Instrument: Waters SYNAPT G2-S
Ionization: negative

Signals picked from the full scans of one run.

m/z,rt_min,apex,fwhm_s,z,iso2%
684.811,9.40,3.1e2,45,-,-
195.051,9.40,2.9e2,37,-,-
477.196,9.40,2.4e2,25,-,-
386.861,9.40,2.0e2,25,-,-
844.707,9.40,2.0e2,45,-,-
102.957,9.48,1.6e3,236,-,-
588.896,9.48,1.1e3,84,-,-
326.904,9.48,8.6e2,40,-,-
377.272,9.48,7.6e2,56,-,-
656.884,9.48,5.7e2,61,-,-
258.916,9.48,5.3e2,72,-,-
176.896,9.48,4.1e2,60,-,-
682.810,9.48,3.6e2,68,-,-
191.020,9.48,3.1e2,43,-,-
664.825,9.48,3.1e2,32,-,-
330.901,9.48,3.0e2,92,-,-
183.013,9.48,2.9e2,48,-,-
196.869,9.48,2.5e2,45,-,-
360.974,9.48,2.2e2,37,-,-
107.051,9.48,2.1e2,28,-,-
342.873,9.53,1.4e3,65,-,-
206.898,9.53,1.4e3,72,-,-
394.890,9.53,1.0e3,52,-,-
410.861,9.53,8.6e2,48,-,-
256.847,9.53,7.9e2,41,-,-
118.927,9.53,7.7e2,56,-,-
199.851,9.53,5.7e2,37,-,-
814.688,9.53,4.5e2,56,-,-
808.833,9.53,4.3e2,48,-,-
100.926,9.53,4.1e2,108,-,-
154.947,9.53,3.9e2,65,-,-
264.856,9.53,3.9e2,78,-,-
766.772,9.53,3.8e2,40,-,-
462.878,9.53,3.7e2,37,-,-
816.687,9.53,3.6e2,33,-,-
782.746,9.53,3.5e2,40,-,-
384.769,9.53,3.1e2,28,-,-
400.831,9.53,2.9e2,37,-,-
840.674,9.53,2.8e2,20,-,-
390.877,9.53,2.8e2,37,-,-
384.861,9.53,1.7e2,28,-,-
178.903,9.53,1.7e2,48,-,-
114.934,9.59,9.5e2,56,-,-
177.903,9.59,6.8e2,41,-,-
478.848,9.59,6.3e2,61,-,-
834.759,9.59,5.4e2,20,-,-
294.831,9.59,5.3e2,45,-,-
614.824,9.59,4.7e2,40,-,-
217.853,9.59,3.7e2,20,-,-
444.891,9.59,3.4e2,124,-,-
840.704,9.59,3.3e2,37,-,-
101.942,9.59,3.2e2,56,-,-
636.739,9.59,2.7e2,53,-,-
626.786,9.59,2.4e2,28,-,-
216.854,9.67,1.1e3,32,-,-
222.841,9.67,1.1e3,73,-,-
442.893,9.67,7.8e2,60,-,-
562.808,9.67,6.8e2,56,-,-
104.954,9.67,6.0e2,60,-,-
578.868,9.67,4.6e2,56,-,-
630.792,9.67,4.1e2,73,-,-
596.839,9.67,4.0e2,33,-,-
332.844,9.67,3.7e2,85,-,-
750.799,9.67,3.5e2,48,-,-
296.889,9.67,3.3e2,84,-,-
134.061,9.67,3.2e2,164,-,-
307.159,9.67,3.1e2,24,-,-
842.705,9.67,3.1e2,32,-,-
736.763,9.67,3.0e2,25,-,-
746.699,9.67,2.9e2,43,-,-
172.991,9.67,2.3e2,24,-,-
568.753,9.67,2.2e2,36,-,-
485.874,9.67,2.2e2,28,-,-
790.689,9.67,2.2e2,41,-,-
838.681,9.67,2.1e2,40,-,-
620.766,9.67,2.0e2,28,-,-
416.873,9.73,6.5e2,73,-,-
646.770,9.73,4.7e2,53,-,-
662.830,9.73,4.6e2,32,-,-
814.781,9.73,4.4e2,33,-,-
433.188,9.73,4.4e2,56,-,-
321.210,9.73,3.9e2,121,-,-
145.924,9.73,3.9e2,41,-,-
526.763,9.73,3.7e2,56,-,-
307.824,9.73,3.4e2,48,-,-
730.716,9.73,3.2e2,32,-,-
240.835,9.73,2.9e2,45,-,-
179.056,9.73,2.6e2,93,-,-
792.858,9.73,2.5e2,48,-,-
774.711,9.73,2.4e2,45,-,-
170.944,9.81,7.8e2,25,-,-
698.782,9.81,5.9e2,61,-,-
782.736,9.81,5.4e2,73,-,-
652.783,9.81,5.3e2,28,-,-
272.884,9.81,4.3e2,60,-,-
184.916,9.81,4.2e2,89,-,-
546.834,9.81,4.0e2,65,-,-
772.717,9.81,3.9e2,68,-,-
680.802,9.81,3.6e2,81,-,-
198.865,9.81,3.5e2,81,-,-
228.904,9.81,3.4e2,40,-,-
830.664,9.81,3.4e2,48,-,-
223.841,9.81,3.3e2,63,-,-
820.725,9.81,3.1e2,56,-,-
292.986,9.81,2.7e2,25,-,-
800.726,9.81,2.7e2,53,-,-
738.761,9.81,2.5e2,53,-,-
341.143,9.87,1.6e3,16,-,-
431.192,9.87,1.4e3,56,-,-
672.856,9.87,8.4e2,73,-,-
358.846,9.87,7.3e2,89,-,-
426.834,9.87,7.2e2,73,-,-
432.194,9.87,6.9e2,60,-,-
201.859,9.87,6.4e2,56,-,-
290.859,9.87,6.1e2,52,-,-
510.794,9.87,6.0e2,45,-,-
416.884,9.87,5.8e2,36,-,-
714.755,9.87,5.7e2,56,-,-
585.361,9.87,4.0e2,25,-,-
704.727,9.87,3.4e2,43,-,-
254.810,9.87,3.2e2,23,-,-
632.802,9.87,2.7e2,61,-,-
732.725,9.87,2.4e2,69,-,-
688.746,9.87,1.9e2,36,-,-
736.737,9.87,1.8e2,41,-,-
306.823,9.95,1.0e3,65,-,-
212.911,9.95,8.7e2,101,-,-
720.780,9.95,6.7e2,45,-,-
442.806,9.95,6.0e2,40,-,-
280.899,9.95,5.8e2,73,-,-
102.932,9.95,5.5e2,45,-,-
300.811,9.95,5.0e2,45,-,-
239.836,9.95,4.9e2,60,-,-
778.734,9.95,4.8e2,45,-,-
374.811,9.95,4.6e2,48,-,-
195.906,9.95,3.6e2,104,-,-
236.842,9.95,3.2e2,25,-,-
343.874,9.95,3.1e2,25,-,-
284.841,9.95,3.1e2,56,-,-
605.873,9.95,3.0e2,92,-,-
820.705,9.95,2.9e2,32,-,-
756.736,9.95,2.6e2,25,-,-
132.900,9.95,2.6e2,88,-,-
586.811,9.95,2.2e2,28,-,-
798.718,10.01,5.9e2,52,-,-
730.730,10.01,4.9e2,40,-,-
142.927,10.01,3.6e2,96,-,-
646.857,10.01,3.0e2,56,-,-
678.715,10.01,2.9e2,65,-,-
338.864,10.01,2.4e2,53,-,-
600.786,10.01,2.2e2,35,-,-
145.924,10.06,7.8e2,56,-,-
494.820,10.06,7.3e2,80,-,-
376.903,10.06,3.4e2,84,-,-
263.961,10.06,2.0e2,44,-,-
181.071,10.06,1.9e2,48,-,-
348.886,10.14,7.1e2,96,-,-
312.836,10.14,4.9e2,69,-,-
383.189,10.14,3.3e2,43,-,-
239.068,10.14,3.0e2,241,-,-
303.199,10.14,2.8e2,48,-,-
365.139,10.20,5.2e2,40,-,-
630.799,10.20,4.0e2,28,-,-
662.741,10.20,4.0e2,65,-,-
322.797,10.20,3.7e2,32,-,-
183.013,10.20,2.8e2,53,-,-
101.934,10.34,1.1e3,108,-,-
128.929,10.34,9.6e2,132,-,-
678.801,10.34,6.6e2,68,-,-
788.683,10.34,3.4e2,63,-,-
142.930,10.34,3.3e2,32,-,-
184.864,10.34,2.8e2,73,-,-
236.961,10.34,2.6e2,153,-,-
448.823,10.34,2.5e2,64,-,-
516.821,10.34,2.5e2,20,-,-
202.858,10.34,2.3e2,61,-,-
434.856,10.34,1.7e2,36,-,-
333.135,10.42,1.2e3,23,1,-
432.847,10.42,5.3e2,73,-,-
570.830,10.42,3.5e2,68,-,-
146.923,10.42,2.5e2,96,-,-
788.758,10.47,7.1e2,40,-,-
238.815,10.47,3.3e2,51,-,-
654.794,10.47,3.0e2,68,-,-
820.695,10.47,2.4e2,31,-,-
364.875,10.47,2.2e2,32,-,-
794.696,10.47,2.1e2,28,-,-
129.929,10.47,2.1e2,64,-,-
638.813,10.53,3.9e2,48,-,-
766.764,10.53,3.3e2,44,-,-
294.181,10.53,2.2e2,127,-,-
600.774,10.53,2.2e2,40,-,-
202.883,10.53,1.8e2,20,-,-
528.853,10.61,3.8e2,84,-,-
726.720,10.61,3.7e2,48,-,-
271.063,10.61,3.0e2,80,-,-
521.912,10.61,1.8e2,40,-,-
756.731,10.61,1.4e2,36,-,-
678.801,10.67,6.0e2,33,-,-
141.924,10.67,5.4e2,104,-,-
